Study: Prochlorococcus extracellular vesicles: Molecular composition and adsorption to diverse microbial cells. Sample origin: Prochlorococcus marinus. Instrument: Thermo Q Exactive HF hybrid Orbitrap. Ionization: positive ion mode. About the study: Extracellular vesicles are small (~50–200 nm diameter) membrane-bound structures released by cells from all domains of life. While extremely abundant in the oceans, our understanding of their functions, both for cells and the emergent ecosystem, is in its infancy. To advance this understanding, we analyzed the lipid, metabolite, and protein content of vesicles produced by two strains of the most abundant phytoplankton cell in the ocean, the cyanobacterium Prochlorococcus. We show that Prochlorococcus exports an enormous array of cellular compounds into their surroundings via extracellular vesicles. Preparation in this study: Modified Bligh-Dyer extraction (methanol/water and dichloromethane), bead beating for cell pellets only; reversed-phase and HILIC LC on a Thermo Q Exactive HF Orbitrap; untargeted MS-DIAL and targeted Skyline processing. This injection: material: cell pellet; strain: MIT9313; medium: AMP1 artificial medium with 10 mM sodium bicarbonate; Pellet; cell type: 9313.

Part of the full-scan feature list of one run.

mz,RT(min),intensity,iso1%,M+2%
146.925,5.09,5.8e4,-,-
237.233,5.11,8.8e4,-,-
208.170,5.11,7.2e4,-,-
399.308,5.11,6.1e4,-,-
150.107,5.14,8.5e4,-,-
160.902,5.16,9.6e4,-,-
268.104,5.29,1.4e5,-,-
167.154,5.31,1.5e5,-,-
255.207,5.31,1.3e5,-,-
220.170,5.34,1.1e5,-,-
223.181,5.34,7.6e4,-,-
180.102,5.34,7.6e4,-,-
236.128,5.34,5.8e4,-,-
355.934,5.35,2.2e5,-,-
167.079,5.35,2.1e5,-,-
186.185,5.37,6.9e4,-,-
353.936,5.40,5.1e5,-,-
258.170,5.40,3.6e5,14,-
134.118,5.40,1.3e5,-,-
142.123,5.40,8.6e4,-,-
208.939,5.40,6.0e4,-,-
168.069,5.42,5.3e5,-,-
80.948,5.42,7.7e4,-,-
184.920,5.42,7.6e4,-,-
119.035,5.43,1.0e5,-,-
160.062,5.43,8.3e4,-,-
137.059,5.45,5.6e5,-,-
177.088,5.45,1.9e5,-,-
447.095,5.45,1.0e5,-,-
163.076,5.45,6.2e4,-,-
386.042,5.46,2.6e5,-,-
178.072,5.46,8.5e4,-,-
347.150,5.50,6.7e4,-,-
116.107,5.51,3.0e5,-,-
203.184,5.62,2.6e5,-,-
377.004,5.64,5.8e4,-,-
213.196,5.66,7.7e4,-,-
142.119,5.70,1.5e5,-,-
306.030,5.72,7.0e4,-,-
104.107,5.72,6.1e4,-,-
380.875,5.72,5.7e4,-,-
190.957,5.72,5.7e4,-,-
87.092,5.75,3.3e5,-,-
332.186,5.77,5.9e4,-,-
144.081,5.85,7.8e4,-,-
273.167,5.86,7.6e4,-,-
443.334,5.86,5.7e4,-,-
153.063,5.89,8.7e4,-,-
195.149,5.89,5.5e4,-,-
139.098,5.91,5.9e5,-,-
153.139,5.91,1.0e5,-,-
220.119,5.91,8.4e4,-,-
231.116,5.91,5.8e4,-,-
400.244,5.94,9.3e4,-,-
172.170,5.96,1.6e5,-,-
415.212,5.99,9.8e4,-,-
234.039,5.99,5.5e4,-,-
98.097,6.00,9.2e4,-,-
152.057,6.00,8.0e4,-,-
181.059,6.04,2.2e5,-,-
555.318,6.04,5.6e4,-,-
197.080,6.08,1.4e5,-,-
610.184,6.08,5.6e4,-,-
194.067,6.10,1.2e5,-,-
241.155,6.12,1.1e5,-,-
94.547,6.12,5.6e4,-,-
391.094,6.13,5.6e5,-,-
245.186,6.13,1.3e5,-,-
314.092,6.13,1.3e5,-,-
139.075,6.13,5.8e4,-,-
208.119,6.13,5.8e4,-,-
452.147,6.15,1.3e5,-,-
160.133,6.15,1.3e5,-,-
158.118,6.18,6.7e4,-,-
494.042,6.20,5.7e4,-,-
162.076,6.23,1.4e5,-,-
201.160,6.23,1.2e5,-,-
167.118,6.23,6.0e4,-,-
183.143,6.26,5.9e4,-,-
134.118,6.32,3.9e5,-,-
88.051,6.35,4.0e5,-,-
166.086,6.37,5.3e5,9,-
120.081,6.37,4.1e5,-,-
168.946,6.37,2.4e5,-,-
267.226,6.37,6.4e4,-,-
285.106,6.40,7.6e4,-,-
168.088,6.42,5.5e5,8,-
184.920,6.43,6.1e4,-,-
263.124,6.48,1.3e5,-,-
335.158,6.48,6.2e4,-,-
270.279,6.50,1.1e5,-,-
228.196,6.50,9.5e4,-,-
227.103,6.50,8.8e4,-,-
120.066,6.51,5.8e4,-,-
115.123,6.53,1.2e5,-,-
174.137,6.55,2.9e5,-,-
371.363,6.55,6.7e4,-,-
128.131,6.56,1.6e5,-,-
210.160,6.56,9.5e4,-,-
200.184,6.56,9.3e4,-,-
239.139,6.62,4.6e5,-,-
300.192,6.62,5.9e4,-,-
172.976,6.69,7.6e4,-,-
193.134,6.74,1.3e5,-,-
139.062,6.74,5.9e4,-,-
101.035,6.74,5.6e4,-,-
146.980,6.75,4.4e5,-,-
261.121,6.75,1.2e5,-,-
211.144,6.75,9.5e4,-,-
439.101,6.75,7.8e4,-,-
119.120,6.77,8.1e4,-,-
126.077,6.77,8.0e4,-,-
207.133,6.77,7.3e4,-,-
680.479,6.77,5.8e4,-,-
231.116,6.77,5.8e4,-,-
413.258,6.78,2.4e5,24,-
313.176,6.78,1.0e5,-,-
194.104,6.80,7.8e4,-,-
112.062,6.80,6.6e4,-,-
153.102,6.81,1.1e5,-,-
196.145,6.81,6.5e4,-,-
184.170,6.81,5.9e4,-,-
150.128,6.81,5.9e4,-,-
194.154,6.86,6.4e4,-,-
364.172,6.88,1.5e5,-,-
331.223,6.89,7.8e4,-,-
115.095,6.89,6.7e4,-,-
251.223,6.91,9.9e4,-,-
161.092,6.92,8.5e4,-,-
155.118,6.92,8.3e4,-,-
259.255,6.92,6.3e4,-,-
236.128,6.92,5.8e4,-,-
207.186,6.92,5.6e4,-,-
130.159,6.97,3.0e5,-,-
211.181,6.97,9.8e4,-,-
196.108,7.05,6.9e4,-,-
121.076,7.05,6.4e4,-,-
250.080,7.07,2.9e5,-,-
228.098,7.07,2.6e5,-,-
142.119,7.07,2.0e5,-,-
207.018,7.07,1.3e5,-,-
286.122,7.07,9.0e4,-,-
274.122,7.07,6.5e4,-,-
323.057,7.07,5.7e4,-,-
455.189,7.08,9.4e4,-,-
113.054,7.08,8.7e4,-,-
96.064,7.08,8.7e4,-,-
139.123,7.10,3.0e5,-,-
195.186,7.10,8.0e4,-,-
120.973,7.10,7.3e4,-,-
266.054,7.10,7.1e4,-,-
115.557,7.12,6.4e4,-,-
209.052,7.13,1.8e5,-,-
319.042,7.13,5.6e4,-,-
274.057,7.15,1.4e5,-,-
140.682,7.15,7.7e4,-,-
141.547,7.15,7.3e4,-,-
143.120,7.16,1.4e5,-,-
193.002,7.16,7.2e4,-,-
111.067,7.18,2.1e5,-,-
205.109,7.18,9.6e4,-,-
192.088,7.18,7.2e4,-,-
183.088,7.18,6.7e4,-,-
143.067,7.18,5.7e4,-,-
165.062,7.20,2.2e5,-,-
170.129,7.20,1.0e5,-,-
197.103,7.20,6.9e4,-,-
150.077,7.20,6.7e4,-,-
198.124,7.20,6.4e4,-,-
209.013,7.20,6.2e4,-,-
532.203,7.21,5.9e4,-,-
245.150,7.21,5.7e4,-,-
138.078,7.23,6.1e4,-,-
221.023,7.23,5.8e4,-,-
169.072,7.24,7.8e4,-,-
208.181,7.24,7.6e4,-,-
214.108,7.24,6.7e4,-,-
185.092,7.24,6.0e4,-,-
120.056,7.24,5.6e4,-,-
145.097,7.26,2.2e5,-,-
99.069,7.26,6.5e4,-,-
156.113,7.26,6.5e4,-,-
144.102,7.28,1.5e5,-,-
89.071,7.28,1.1e5,-,-
114.559,7.29,3.1e5,-,-
85.040,7.29,2.6e5,-,-
588.456,7.31,6.1e4,-,-
134.033,7.32,1.3e5,-,-
182.078,7.32,1.1e5,-,-
423.183,7.32,9.7e4,-,-
210.059,7.32,5.8e4,-,-
197.008,7.32,5.5e4,-,-
180.051,7.34,1.3e5,-,-
103.098,7.34,1.0e5,-,-
122.007,7.36,1.3e5,-,-
166.071,7.36,1.0e5,-,-
195.088,7.36,8.0e4,-,-
199.119,7.36,7.4e4,-,-
113.108,7.37,1.3e5,-,-
142.119,7.39,2.0e5,-,-
